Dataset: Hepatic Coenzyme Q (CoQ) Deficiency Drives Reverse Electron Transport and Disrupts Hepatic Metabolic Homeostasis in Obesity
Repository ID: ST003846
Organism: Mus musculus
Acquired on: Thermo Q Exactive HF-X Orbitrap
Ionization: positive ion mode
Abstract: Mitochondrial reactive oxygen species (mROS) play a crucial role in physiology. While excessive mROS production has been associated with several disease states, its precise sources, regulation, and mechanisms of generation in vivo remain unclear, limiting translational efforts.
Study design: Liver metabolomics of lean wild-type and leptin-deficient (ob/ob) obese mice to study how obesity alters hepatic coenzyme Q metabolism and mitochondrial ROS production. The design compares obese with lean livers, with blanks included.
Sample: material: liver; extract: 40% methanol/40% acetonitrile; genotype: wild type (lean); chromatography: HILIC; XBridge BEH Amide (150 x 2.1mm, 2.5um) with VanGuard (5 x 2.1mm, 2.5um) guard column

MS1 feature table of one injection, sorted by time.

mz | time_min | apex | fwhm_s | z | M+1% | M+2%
128.954 | 4.68 | 2.0e5 | 20 | - | - | -
128.107 | 4.68 | 8.3e4 | 7 | - | - | -
274.941 | 4.68 | 7.7e4 | 13 | - | - | -
276.940 | 4.68 | 6.4e4 | 13 | - | - | -
324.846 | 4.68 | 6.4e4 | 12 | - | - | -
111.092 | 4.68 | 5.7e4 | 16 | - | - | -
99.092 | 4.68 | 5.5e4 | 4 | - | - | -
610.976 | 4.68 | 3.6e4 | 22 | - | - | -
588.994 | 4.68 | 3.2e4 | 24 | - | - | -
393.297 | 4.68 | 2.9e4 | 16 | - | - | -
162.993 | 4.68 | 1.9e4 | 16 | - | - | -
123.965 | 4.71 | 1.3e5 | 13 | - | - | -
237.911 | 4.71 | 8.9e4 | 12 | - | - | -
210.899 | 4.71 | 4.9e4 | 12 | - | - | -
118.123 | 4.71 | 4.8e4 | 7 | - | - | -
165.139 | 4.71 | 3.9e4 | 13 | - | - | -
108.081 | 4.71 | 3.8e4 | 8 | - | - | -
145.979 | 4.71 | 3.1e4 | 16 | - | - | -
326.844 | 4.71 | 2.5e4 | 12 | - | - | -
194.886 | 4.71 | 2.2e4 | 13 | - | - | -
221.138 | 4.71 | 1.9e4 | 32 | - | - | -
145.986 | 4.73 | 1.5e5 | 14 | - | - | -
170.129 | 4.73 | 8.4e4 | 9 | - | - | -
212.897 | 4.73 | 4.6e4 | 12 | - | - | -
240.056 | 4.73 | 3.4e4 | 14 | - | - | -
152.071 | 4.73 | 3.1e4 | 11 | - | - | -
227.035 | 4.73 | 2.1e4 | 9 | - | - | -
187.957 | 4.73 | 1.8e4 | 32 | - | - | -
104.959 | 4.73 | 1.8e4 | 10 | - | - | -
179.005 | 4.75 | 9.6e4 | 11 | - | - | -
269.933 | 4.75 | 3.0e4 | 23 | - | - | -
416.930 | 4.75 | 2.1e4 | 16 | - | - | -
316.982 | 4.77 | 1.6e5 | 51 | - | - | -
268.998 | 4.77 | 8.8e4 | 25 | - | - | -
177.139 | 4.77 | 8.1e4 | 31 | - | - | -
131.962 | 4.77 | 6.6e4 | 14 | - | - | -
359.124 | 4.77 | 5.9e4 | 9 | - | - | -
90.092 | 4.77 | 5.1e4 | 6 | - | - | -
301.141 | 4.77 | 4.4e4 | 33 | - | - | -
356.975 | 4.77 | 3.7e4 | 22 | - | - | -
152.949 | 4.77 | 2.7e4 | 13 | - | - | -
277.090 | 4.77 | 2.5e4 | 9 | - | - | -
286.918 | 4.77 | 2.1e4 | 11 | - | - | -
171.992 | 4.77 | 1.9e4 | 19 | - | - | -
430.162 | 4.77 | 1.9e4 | 32 | - | - | -
234.197 | 4.79 | 3.2e4 | 15 | - | - | -
200.128 | 4.79 | 2.7e4 | 11 | - | - | -
386.124 | 4.79 | 1.8e4 | 9 | - | - | -
130.123 | 4.81 | 6.6e4 | 7 | - | - | -
115.087 | 4.81 | 3.0e4 | 7 | - | - | -
168.150 | 4.81 | 2.5e4 | 24 | - | - | -
288.916 | 4.81 | 2.4e4 | 12 | - | - | -
162.009 | 4.84 | 2.3e5 | 7 | - | - | -
164.007 | 4.84 | 9.6e4 | 8 | - | - | -
250.941 | 4.84 | 7.9e4 | 10 | - | - | -
252.940 | 4.84 | 6.9e4 | 10 | - | - | -
156.113 | 4.84 | 6.1e4 | 7 | - | - | -
99.532 | 4.84 | 3.6e4 | 31 | - | - | -
138.993 | 4.84 | 2.6e4 | 7 | - | - | -
126.074 | 4.84 | 2.4e4 | 11 | - | - | -
205.034 | 4.84 | 2.1e4 | 11 | - | - | -
341.872 | 4.84 | 1.9e4 | 8 | - | - | -
254.938 | 4.84 | 1.8e4 | 8 | - | - | -
253.176 | 4.86 | 1.7e5 | 8 | 1 | 8 | -
341.228 | 4.86 | 1.6e5 | 6 | - | - | -
271.964 | 4.86 | 7.9e4 | 6 | - | - | -
350.958 | 4.86 | 4.6e4 | 32 | - | - | -
203.035 | 4.86 | 4.0e4 | 7 | - | - | -
176.023 | 4.86 | 2.4e4 | 22 | - | - | -
729.973 | 4.86 | 2.1e4 | 38 | - | - | -
120.982 | 4.86 | 2.1e4 | 7 | - | - | -
90.526 | 4.88 | 5.8e4 | 42 | - | - | -
177.135 | 4.88 | 3.3e4 | 7 | - | - | -
96.081 | 4.88 | 2.0e4 | 33 | - | - | -
126.048 | 4.91 | 9.1e4 | 20 | - | - | -
196.108 | 4.91 | 6.4e4 | 9 | - | - | -
251.989 | 4.91 | 5.5e4 | 40 | - | - | -
94.066 | 4.91 | 4.7e4 | 7 | - | - | -
180.150 | 4.91 | 2.9e4 | 18 | - | - | -
244.988 | 4.91 | 1.8e4 | 30 | - | - | -
195.088 | 4.91 | 1.8e4 | 73 | - | - | -
218.034 | 4.93 | 5.1e4 | 24 | - | - | -
263.985 | 4.93 | 2.9e4 | 15 | - | - | -
176.983 | 4.93 | 2.0e4 | 24 | - | - | -
118.098 | 4.95 | 1.6e5 | 6 | - | - | -
160.037 | 4.95 | 1.3e5 | 9 | - | - | -
223.006 | 4.95 | 1.1e5 | 23 | - | - | -
206.991 | 4.95 | 4.1e4 | 24 | - | - | -
335.125 | 4.95 | 2.7e4 | 13 | - | - | -
171.138 | 4.95 | 2.1e4 | 34 | - | - | -
194.022 | 4.95 | 2.0e4 | 9 | - | - | -
280.954 | 4.95 | 2.0e4 | 16 | - | - | -
288.087 | 4.95 | 1.9e4 | 32 | - | - | -
80.965 | 4.95 | 1.8e4 | 23 | - | - | -
133.032 | 4.97 | 2.2e5 | 12 | - | - | -
327.975 | 4.97 | 6.9e4 | 30 | - | - | -
582.977 | 4.97 | 3.9e4 | 30 | - | - | -
190.026 | 4.97 | 3.6e4 | 9 | - | - | -
415.994 | 4.97 | 3.1e4 | 15 | - | - | -
222.112 | 4.97 | 2.9e4 | 16 | - | - | -
